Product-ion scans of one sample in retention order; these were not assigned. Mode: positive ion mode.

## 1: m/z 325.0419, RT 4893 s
123.0924 : 3
125.1286 : 3
177.1180 : 3
180.9520 : 9
193.0542 : 10
207.1548 : 3
209.1452 : 4
223.1292 : 6
233.1727 : 5
236.1503 : 3
237.1385 : 9
243.0284 : 9
247.1921 : 4
251.1646 : 9
263.2005 : 7
264.0525 : 5
264.9966 : 100
266.0602 : 35
267.1590 : 30
279.2585 : 8
281.3529 : 7
282.1106 : 5
283.2241 : 13
289.2869 : 17
293.3120 : 4
306.2441 : 20
307.2220 : 86
308.2528 : 7

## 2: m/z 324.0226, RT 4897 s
179.0269 : 2
222.9763 : 19
238.9996 : 4
264.0029 : 45
264.9867 : 100

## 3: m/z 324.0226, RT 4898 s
95.0496 : 5
138.1199 : 5
139.0239 : 8
164.9471 : 6
179.0743 : 11
180.0332 : 10
194.0535 : 6
206.0588 : 5
225.1672 : 6
235.1446 : 7
239.0190 : 15
240.2156 : 5
261.0981 : 5
262.1898 : 7
263.0982 : 12
264.0634 : 67
265.0714 : 48
266.0889 : 16
267.1626 : 6
268.2193 : 6
279.0944 : 5
282.2476 : 8
287.2046 : 5
289.3015 : 6
295.2223 : 5
305.2665 : 56
306.2118 : 100
307.2369 : 27

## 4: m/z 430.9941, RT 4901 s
98.9838 : 100
104.9921 : 73
114.0825 : 3
124.8400 : 3
132.0622 : 3
171.8766 : 3
208.9531 : 38
210.9498 : 19
311.2943 : 45
312.2988 : 10
316.9238 : 4
329.3163 : 3
343.0149 : 9
343.1171 : 3
369.3770 : 3
420.0686 : 3

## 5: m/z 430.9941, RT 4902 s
104.8978 : 24
208.8799 : 22
237.0569 : 32
259.1433 : 10
307.1185 : 8
311.2712 : 66
312.2373 : 14
318.8703 : 62
320.8940 : 100
321.9868 : 13
325.0570 : 7
340.9306 : 9
343.0742 : 19
345.9242 : 19
348.9625 : 41
357.2861 : 7
359.3055 : 8
371.2058 : 32
373.0537 : 38
385.3481 : 9
387.2475 : 12
388.2635 : 7
389.4316 : 13
395.2808 : 13
412.3249 : 22
413.3142 : 78
414.2935 : 8
422.1804 : 7

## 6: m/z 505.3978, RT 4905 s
254.1347 : 5
379.3140 : 5
387.2503 : 6
403.4379 : 5
411.3158 : 9
417.2326 : 18
420.1199 : 15
421.0496 : 11
423.1370 : 11
424.1601 : 5
426.2036 : 5
428.1558 : 4
431.3362 : 6
443.4051 : 11
445.2852 : 48
446.2465 : 10
447.3002 : 23
449.4781 : 7
459.4163 : 6
461.4747 : 7
462.3783 : 7
467.7407 : 4
469.5020 : 18
486.7206 : 18
487.4222 : 100
488.3819 : 35
496.8092 : 36
497.4766 : 23

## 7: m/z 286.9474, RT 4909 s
94.9826 : 2
104.9919 : 100
122.1397 : 3
125.0001 : 4
159.1156 : 3
177.0672 : 41
179.0059 : 4
193.0210 : 4
205.0438 : 4
208.0319 : 8
213.1057 : 3
218.0319 : 4

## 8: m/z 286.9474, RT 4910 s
104.8975 : 100
123.1072 : 4
125.0990 : 3
155.0903 : 8
163.0925 : 3
177.1111 : 11
181.1844 : 3
185.0686 : 4
187.0598 : 4
189.2220 : 5
196.9588 : 6
203.1722 : 8
205.0243 : 10
213.2268 : 7
216.1510 : 3
217.1743 : 3
225.0774 : 3
226.1385 : 8
227.1210 : 26
228.2164 : 4
228.9620 : 21
241.2542 : 4
244.0939 : 8
245.1559 : 9
251.2437 : 5
255.2427 : 8
269.1965 : 48
270.1254 : 10

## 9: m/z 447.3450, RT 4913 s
85.0304 : 25
99.0143 : 18
141.0765 : 76
148.9289 : 8
289.0987 : 100
307.1790 : 36
389.2797 : 3
429.4002 : 6
431.1627 : 3

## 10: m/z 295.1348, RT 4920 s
95.0848 : 3
123.0424 : 5
149.1191 : 4
150.9844 : 3
155.0610 : 3
164.9369 : 3
178.9645 : 16
181.1387 : 4
183.1301 : 3
191.0665 : 4
193.1348 : 4
196.9285 : 3
201.0727 : 3
207.0527 : 5
213.2369 : 3
221.0302 : 9
225.0883 : 3
235.0632 : 19
236.1255 : 4
237.0502 : 29
239.1654 : 3
241.2029 : 3
249.0809 : 6
253.0959 : 6
259.1438 : 11
276.3209 : 4
277.1577 : 100
278.1528 : 8

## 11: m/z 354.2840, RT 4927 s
103.0035 : 100
175.0526 : 54
267.1863 : 3
280.2243 : 2
294.2409 : 8
295.1293 : 3
296.0799 : 4
297.1882 : 3
318.3060 : 4
336.2481 : 22
337.2638 : 33

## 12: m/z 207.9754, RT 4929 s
68.1000 : 11
84.0456 : 3
108.0788 : 15
109.9959 : 10
110.9633 : 3
112.0540 : 15
123.0832 : 13
124.9821 : 30
133.0924 : 11
135.1660 : 8
136.0839 : 17
137.0618 : 9
138.0771 : 3
148.0822 : 37
149.1668 : 6
150.1385 : 21
151.1061 : 70
162.1563 : 18
163.1595 : 25
165.1982 : 24
166.0319 : 65
166.8642 : 38
172.2222 : 14
179.1560 : 33
180.1443 : 36
188.9423 : 23
190.1211 : 97
191.1137 : 100

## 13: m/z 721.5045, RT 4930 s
105.0157 : 3
146.9813 : 4
184.0730 : 100
185.0769 : 12
226.1754 : 3
237.8817 : 3
240.7765 : 3
246.0563 : 4
285.8643 : 3
292.0049 : 3
301.8493 : 3
316.9045 : 5
370.6614 : 3
400.9938 : 6
566.9923 : 3
575.7804 : 3
583.6739 : 3
600.2967 : 3

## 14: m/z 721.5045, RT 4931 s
183.9828 : 34
339.2119 : 8
464.3799 : 12
485.4209 : 8
535.1564 : 9
537.5233 : 8
539.4634 : 9
547.4136 : 11
597.4213 : 19
619.5184 : 8
633.4229 : 11
636.0723 : 24
637.0294 : 18
639.4482 : 22
647.6841 : 21
659.5261 : 10
660.8876 : 17
661.5712 : 87
662.3865 : 15
663.3177 : 24
664.0473 : 9
675.6826 : 12
677.8203 : 11
686.5848 : 9
702.9457 : 43
703.6767 : 100
704.6235 : 28
712.6021 : 8

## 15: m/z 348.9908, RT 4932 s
110.8433 : 5
125.0249 : 4
137.0950 : 4
151.1324 : 4
187.0804 : 5
191.1426 : 8
209.1812 : 5
217.1958 : 6
221.1655 : 6
233.1596 : 8
261.2407 : 11
264.1613 : 7
267.1208 : 10
273.2420 : 6
275.1942 : 4
277.2267 : 10
289.1842 : 22
290.2569 : 7
291.2354 : 14
293.2796 : 7
304.3383 : 4
305.3020 : 11
306.1268 : 6
307.3288 : 8
313.3119 : 12
318.3780 : 4
331.3167 : 100
332.3655 : 12

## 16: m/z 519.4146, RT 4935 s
197.1200 : 6
251.1845 : 5
313.2885 : 8
325.2936 : 6
327.2984 : 5
355.1610 : 8
357.3963 : 4
387.3346 : 7
401.4155 : 6
431.4437 : 8
433.3709 : 5
434.3343 : 9
435.2432 : 8
437.2886 : 12
441.4636 : 8
445.4466 : 12
447.4503 : 5
457.5384 : 9
459.4407 : 54
460.5140 : 9
461.3831 : 27
462.3963 : 4
475.3595 : 8
476.4184 : 8
477.5128 : 6
483.3220 : 8
501.5165 : 100
502.5503 : 27

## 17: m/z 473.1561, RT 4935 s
103.0751 : 10
104.9919 : 8
116.9679 : 16
120.8839 : 3
181.0829 : 5
195.0358 : 100
195.0990 : 4
196.2283 : 4
197.0767 : 4
211.0882 : 5
237.0827 : 28
267.1216 : 4
281.8086 : 4
296.9407 : 11
305.0943 : 8
307.1105 : 4
355.0381 : 3
361.1569 : 47
399.1983 : 5
417.2189 : 69
431.8381 : 4

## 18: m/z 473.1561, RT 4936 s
195.0656 : 8
237.0330 : 100
287.1305 : 3
311.2496 : 2
313.2072 : 2
329.1933 : 4
331.3021 : 3
357.2232 : 3
361.2168 : 3
369.0655 : 3
385.2537 : 4
388.1711 : 5
391.1349 : 6
397.3501 : 3
399.3578 : 3
412.2007 : 2
413.3281 : 10
414.4120 : 3
415.2402 : 11
416.3443 : 3
417.2620 : 51
430.3247 : 3
431.0730 : 2
437.3264 : 6
445.5442 : 3
454.3732 : 5
455.4005 : 23
456.3275 : 7

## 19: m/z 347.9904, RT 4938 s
94.9919 : 6
123.0472 : 5
136.0100 : 6
187.0514 : 5
204.9125 : 6
226.0632 : 4
227.7487 : 6
229.1911 : 7
235.0560 : 6
246.2763 : 5
263.1607 : 5
265.9951 : 9
287.2060 : 6
288.1076 : 35
289.0455 : 11
290.1686 : 15
291.1372 : 7
303.2553 : 8
304.1675 : 6
305.0109 : 14
306.1790 : 7
307.1431 : 4
312.1849 : 16
313.2556 : 9
322.0835 : 4
329.3543 : 14
330.1903 : 100
331.3282 : 31

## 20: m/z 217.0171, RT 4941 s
111.0288 : 3
114.0895 : 6
115.0828 : 6
129.0181 : 3
147.1377 : 5
155.1007 : 48
157.0384 : 100
157.9893 : 12
159.1172 : 3
161.1385 : 4
171.1381 : 4
173.0742 : 50
174.0668 : 5
175.1443 : 16
175.9955 : 6
198.9820 : 58
200.0595 : 5

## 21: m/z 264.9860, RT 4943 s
81.0491 : 4
95.0728 : 3
97.0609 : 3
105.0256 : 3
111.0716 : 4
123.1626 : 6
125.0893 : 5
135.0977 : 5
137.0372 : 5
149.1276 : 7
151.1346 : 10
165.1623 : 9
167.1469 : 3
177.1606 : 6
181.1756 : 3
191.1635 : 3
204.2268 : 2
205.1724 : 10
207.1279 : 8
209.2160 : 2
219.1400 : 7
222.0576 : 3
223.1983 : 4
229.1806 : 3
237.1326 : 4
246.1987 : 13
247.2072 : 100
248.0747 : 4

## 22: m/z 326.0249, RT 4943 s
98.9838 : 10
153.0699 : 3
163.0340 : 2
174.9927 : 3
197.0786 : 2
223.9945 : 28
224.9787 : 55
233.0363 : 4
249.9740 : 14
266.0055 : 14
266.9864 : 100
267.0105 : 22
267.9925 : 7

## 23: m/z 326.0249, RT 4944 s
89.0976 : 3
123.0900 : 3
133.0259 : 5
137.0415 : 5
164.0472 : 2
174.9183 : 3
181.1110 : 2
183.0239 : 7
185.1642 : 2
194.9860 : 4
197.0819 : 12
235.2467 : 3
239.1959 : 3
245.0694 : 11
250.9264 : 34
253.1032 : 12
265.9357 : 7
266.9519 : 100
268.0029 : 5
269.1418 : 3
271.0907 : 3
281.2568 : 3
284.1208 : 3
285.1890 : 8
291.0827 : 5
308.1912 : 10
309.2523 : 41
310.2440 : 4

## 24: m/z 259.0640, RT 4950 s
59.0342 : 4
109.0788 : 4
111.0268 : 4
121.1265 : 12
152.0325 : 4
156.9940 : 33
163.0769 : 6
168.1442 : 3
171.1013 : 6
175.1262 : 12
177.1431 : 18
183.2099 : 8
184.1816 : 5
189.1153 : 3
191.1221 : 5
199.0474 : 26
201.1740 : 15
213.1692 : 8
215.2432 : 14
216.2384 : 6
217.0581 : 100
223.2449 : 12
227.1395 : 8
229.0817 : 4
240.2721 : 16
241.1581 : 53
242.2071 : 24
247.1715 : 4

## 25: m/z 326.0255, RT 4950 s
222.9939 : 4
223.9782 : 8
224.9789 : 32
265.0048 : 3
266.0058 : 42
266.9893 : 100

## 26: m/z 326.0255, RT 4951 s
86.0812 : 3
123.0315 : 4
169.0895 : 3
179.0361 : 5
181.1125 : 4
183.1065 : 4
193.1367 : 3
208.1582 : 3
211.1422 : 4
233.1923 : 3
237.2340 : 3
238.1076 : 4
241.0056 : 6
243.9304 : 2
251.2379 : 5
263.2767 : 6
265.1532 : 18
265.9778 : 100
267.0124 : 31
268.1280 : 7
279.2125 : 2
282.3069 : 4
284.2570 : 4
289.2916 : 2
291.2003 : 5
307.2228 : 32
308.2178 : 53
309.2701 : 12

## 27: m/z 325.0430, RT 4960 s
122.9823 : 5
137.0553 : 4
167.1492 : 3
177.1952 : 3
180.9698 : 10
183.1157 : 4
193.1042 : 5
209.0544 : 4
237.2676 : 3
243.0131 : 6
247.2523 : 4
251.1832 : 7
263.2715 : 4
264.1595 : 5
264.9971 : 100
266.0544 : 27
267.1355 : 22
268.1069 : 3
269.2711 : 4
279.2283 : 4
281.1765 : 3
282.1430 : 3
283.2362 : 6
289.2483 : 7
291.1675 : 3
306.2117 : 13
307.2247 : 77
308.2161 : 5

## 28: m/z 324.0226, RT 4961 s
179.0267 : 2
222.9764 : 26
238.9998 : 4
264.0030 : 42
264.9868 : 100

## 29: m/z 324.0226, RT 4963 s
123.1234 : 8
139.0199 : 6
151.0311 : 7
178.9865 : 9
180.0564 : 9
194.0916 : 7
207.0725 : 6
217.1094 : 5
222.0405 : 6
235.1938 : 9
236.1013 : 7
239.0296 : 5
254.2419 : 5
261.2096 : 12
262.2610 : 8
263.9283 : 100
264.9539 : 66
266.1393 : 27
268.1143 : 7
277.3397 : 7
278.2766 : 9
280.2098 : 5
281.1152 : 9
282.1731 : 12
287.3159 : 16
305.3017 : 53
306.2370 : 95
307.2279 : 38

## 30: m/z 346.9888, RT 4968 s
104.9919 : 100
118.9142 : 17
123.0809 : 28
172.8485 : 17
185.9055 : 21
195.0394 : 16
261.9352 : 21
286.9808 : 46

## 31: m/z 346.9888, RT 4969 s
81.0402 : 7
137.1182 : 6
149.1272 : 8
151.1176 : 10
161.0513 : 6
177.0852 : 6
187.0380 : 28
193.2027 : 13
207.2292 : 14
209.0679 : 8
235.0984 : 13
247.1242 : 6
250.2065 : 9
259.1915 : 14
262.0211 : 7
265.0712 : 24
273.2250 : 7
285.1667 : 12
287.1906 : 47
288.2500 : 8
289.1952 : 23
301.3463 : 30
302.3201 : 7
303.2719 : 12
305.1731 : 24
311.2388 : 7
329.2798 : 100
330.2836 : 29

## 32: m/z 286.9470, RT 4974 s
104.9921 : 100
177.0674 : 14
204.9559 : 3
205.0441 : 3

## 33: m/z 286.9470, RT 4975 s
104.9513 : 100
123.0118 : 4
137.0174 : 7
139.1494 : 4
169.1302 : 5
175.0953 : 4
177.0743 : 13
183.1003 : 5
187.1547 : 3
188.1296 : 4
189.1910 : 4
197.1309 : 6
199.1633 : 5
205.1813 : 16
212.1109 : 5
213.1212 : 10
224.8373 : 6
226.1432 : 3
227.1575 : 27
228.2085 : 4
229.0659 : 21
244.0667 : 5
245.2246 : 18
246.0311 : 6
251.2105 : 9
268.2414 : 6
269.2823 : 54
270.2573 : 16

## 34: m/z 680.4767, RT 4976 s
427.4614 : 8
477.3649 : 5
493.5104 : 6
514.5875 : 6
517.3370 : 6
535.5727 : 8
549.5450 : 7
563.4736 : 7
568.4152 : 9
578.6232 : 5
595.2544 : 14
595.9806 : 7
598.1139 : 10
620.5102 : 46
621.5934 : 20
622.6652 : 33
623.8615 : 20
624.5071 : 25
634.4597 : 6
637.3538 : 8
638.7153 : 7
644.7108 : 7
645.7981 : 9
648.5004 : 7
661.9455 : 10
662.6438 : 100
663.5079 : 70
664.2336 : 6

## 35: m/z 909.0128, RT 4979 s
523.5317 : 4
563.4931 : 4
603.6444 : 3
607.6430 : 19
625.6369 : 26
626.6154 : 20
627.6500 : 36
634.6038 : 4
635.7935 : 8
649.7014 : 9
651.7043 : 3
653.6481 : 6
721.6423 : 3
764.0551 : 4
766.5728 : 4
807.9534 : 5
823.7638 : 14
824.7536 : 18
826.7232 : 7
848.7463 : 10
849.8102 : 83
850.9807 : 100
851.7242 : 13
867.4371 : 3
873.0645 : 4
890.9637 : 18
891.9694 : 27
892.8881 : 4

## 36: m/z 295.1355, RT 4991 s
123.0536 : 6
137.0886 : 8
151.1256 : 3
159.1264 : 4
163.1156 : 4
165.0489 : 3
177.0423 : 4
179.0054 : 17
181.0991 : 3
193.1002 : 3
207.0989 : 20
209.0826 : 5
209.9696 : 3
217.1311 : 6
221.1108 : 10
222.1265 : 3
233.9979 : 4
235.1293 : 31
237.0546 : 40
239.1381 : 4
249.1778 : 10
251.1757 : 6
253.1638 : 8
259.1711 : 5
267.2754 : 6
276.2103 : 4
277.1652 : 100
278.2073 : 12

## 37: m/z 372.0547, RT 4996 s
104.9921 : 4
162.0083 : 2
228.9012 : 100
314.0030 : 4
315.0106 : 32

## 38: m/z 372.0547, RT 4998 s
283.3507 : 2
287.0192 : 7
289.9328 : 5
290.9721 : 6
312.1481 : 5
313.1253 : 3
314.0007 : 100
315.0084 : 12
353.3860 : 6
354.2364 : 9
355.2670 : 10
356.1429 : 5

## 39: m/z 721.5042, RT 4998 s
119.1561 : 3
166.1813 : 3
184.0729 : 100
185.0761 : 10
353.2323 : 4
400.9984 : 8
590.0707 : 5
695.3345 : 4
712.8192 : 4

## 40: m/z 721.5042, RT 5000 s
184.0010 : 25
437.3953 : 11
533.3650 : 10
534.4897 : 13
539.6088 : 9
580.5630 : 10
581.5777 : 10
591.5322 : 10
597.6230 : 16
603.3439 : 11
605.0817 : 9
606.5503 : 9
607.5104 : 9
615.2452 : 9
627.8347 : 13
633.3702 : 11
636.4041 : 26
637.3275 : 17
639.0233 : 19
639.7793 : 9
647.5411 : 10
660.7755 : 17
661.5963 : 55
662.7422 : 15
663.4579 : 17
686.4044 : 12
703.5174 : 100
704.6560 : 40

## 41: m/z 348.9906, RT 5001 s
151.0647 : 8
177.1898 : 6
187.0450 : 6
193.2390 : 7
195.2484 : 9
209.1643 : 10
213.2208 : 6
223.0907 : 6
233.1248 : 6
235.1595 : 6
249.1764 : 6
259.3257 : 12
260.2781 : 7
261.2267 : 11
267.1270 : 30
289.2830 : 29
291.1889 : 23
292.3539 : 8
303.3210 : 8
305.2561 : 10
306.2005 : 6
307.1339 : 8
311.0546 : 8
313.1933 : 13
314.1614 : 11
330.3120 : 11
331.2651 : 100
332.1873 : 14

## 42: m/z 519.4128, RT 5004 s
151.1312 : 6
181.1608 : 5
195.0411 : 5
253.2260 : 8
355.2041 : 6
375.3857 : 5
383.2776 : 6
413.2180 : 5
431.5054 : 5
433.9987 : 19
435.1505 : 7
437.2414 : 8
443.4028 : 8
445.4323 : 16
457.5144 : 6
459.3214 : 62
460.2524 : 15
461.3518 : 25
462.2377 : 10
473.4825 : 5
475.3358 : 7
477.3660 : 10
483.5145 : 11
489.7825 : 6
491.5066 : 5
501.4475 : 100
502.4053 : 21
511.0546 : 5

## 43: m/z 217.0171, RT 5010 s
58.9745 : 6
111.0119 : 5
114.0593 : 3
115.0437 : 7
129.0224 : 4
155.0471 : 35
157.0144 : 100
157.9938 : 4
159.1024 : 3
161.0487 : 9
172.9766 : 37
173.8039 : 3
174.8941 : 7
175.9261 : 9
183.1988 : 3
188.9863 : 5
198.9674 : 39
199.9723 : 7

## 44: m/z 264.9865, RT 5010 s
221.9925 : 7
222.9766 : 100
223.9781 : 33
224.9785 : 5
247.2418 : 3
247.9720 : 2
264.9868 : 80

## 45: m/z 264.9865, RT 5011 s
80.9987 : 4
95.0857 : 5
97.0858 : 3
109.1378 : 3
111.1269 : 3
121.0736 : 3
123.0853 : 5
135.0694 : 8
137.1607 : 6
139.1258 : 3
149.1317 : 3
151.1126 : 4
163.1860 : 8
177.1685 : 11
191.1533 : 4
193.1015 : 3
205.1684 : 11
207.0078 : 5
209.2291 : 5
219.2535 : 6
221.1554 : 5
222.2383 : 3
223.1901 : 7
229.1329 : 4
237.2798 : 2
246.2999 : 5
247.2067 : 100
248.2234 : 4

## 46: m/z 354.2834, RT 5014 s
103.0266 : 100
175.0411 : 57
183.1540 : 3
222.2791 : 2
267.2396 : 4
269.0488 : 7
272.0879 : 3
273.0967 : 2
292.2692 : 3
294.2329 : 3
295.1121 : 4
296.1707 : 4
312.3166 : 2
318.2598 : 3
319.3641 : 3
336.1950 : 23
337.2973 : 26

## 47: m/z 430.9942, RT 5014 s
94.8914 : 2
95.0854 : 3
98.9839 : 100
103.0635 : 2
104.9920 : 50
170.1032 : 2
206.9646 : 3
208.9532 : 23
210.9490 : 10
235.1570 : 2
290.7501 : 3
311.2946 : 52
312.2975 : 11
316.9251 : 4
342.0186 : 4
343.0138 : 6
347.9857 : 3
361.0288 : 4

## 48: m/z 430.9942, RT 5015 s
104.9271 : 21
197.0829 : 9
209.0251 : 15
237.0309 : 36
259.1313 : 8
269.0994 : 10
311.3116 : 99
312.3903 : 14
318.9167 : 50
320.9749 : 100
342.0947 : 7
343.1518 : 31
345.1923 : 10
346.1558 : 30
349.0013 : 52
357.3388 : 8
369.4041 : 10
370.3105 : 11
371.2202 : 34
373.1152 : 32
386.2828 : 8
387.3518 : 14
389.2531 : 7
395.2408 : 16
403.4549 : 11
412.3273 : 20
413.2838 : 81
414.3106 : 21

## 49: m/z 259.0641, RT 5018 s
89.9835 : 5
95.9619 : 7
115.0257 : 5
123.1020 : 5
129.0595 : 3
137.0995 : 10
151.0986 : 4
156.8891 : 45
161.1387 : 10
173.0194 : 7
174.0855 : 27
175.2068 : 7
177.1261 : 26
181.1848 : 7
185.1293 : 6
198.1774 : 14
199.0974 : 14
201.2188 : 21
202.2262 : 5
213.2219 : 10
215.1405 : 13
216.1119 : 13
217.0337 : 100
223.0094 : 14
225.2792 : 4
240.1705 : 16
241.2093 : 87
242.2118 : 25

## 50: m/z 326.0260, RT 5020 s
98.9839 : 14
141.9956 : 3
153.0697 : 10
163.0347 : 2
207.9747 : 2
215.0249 : 3
223.9944 : 39
224.9788 : 100
229.1012 : 4
233.0359 : 14
249.9739 : 13
251.0471 : 7
266.0059 : 9
266.9869 : 91
267.0119 : 13
267.9930 : 6

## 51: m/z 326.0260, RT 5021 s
123.0019 : 4
133.0522 : 6
136.9948 : 4
163.0853 : 3
164.0814 : 4
169.0505 : 3
175.0122 : 3
177.1367 : 3
183.1236 : 4
197.0661 : 9
227.2106 : 2
239.1193 : 3
245.0267 : 13
250.9814 : 36
252.0992 : 2
253.2044 : 6
255.1938 : 2
265.1835 : 2
266.0456 : 5
267.0321 : 100
268.1391 : 3
269.0636 : 4
285.1560 : 6
291.2445 : 5
299.2886 : 2
308.3193 : 6
309.2930 : 27
310.2172 : 6

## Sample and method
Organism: Homo sapiens
Acquired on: LTQ Orbitrap Velos
Study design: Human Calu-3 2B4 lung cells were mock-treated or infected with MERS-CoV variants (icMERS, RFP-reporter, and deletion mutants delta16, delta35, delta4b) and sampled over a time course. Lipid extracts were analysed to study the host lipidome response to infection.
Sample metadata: material: Calu-3 2B4 cells; method: lipidomics, positive mode; time: 7 hours; treatment: icMERS-CoV infection
Title: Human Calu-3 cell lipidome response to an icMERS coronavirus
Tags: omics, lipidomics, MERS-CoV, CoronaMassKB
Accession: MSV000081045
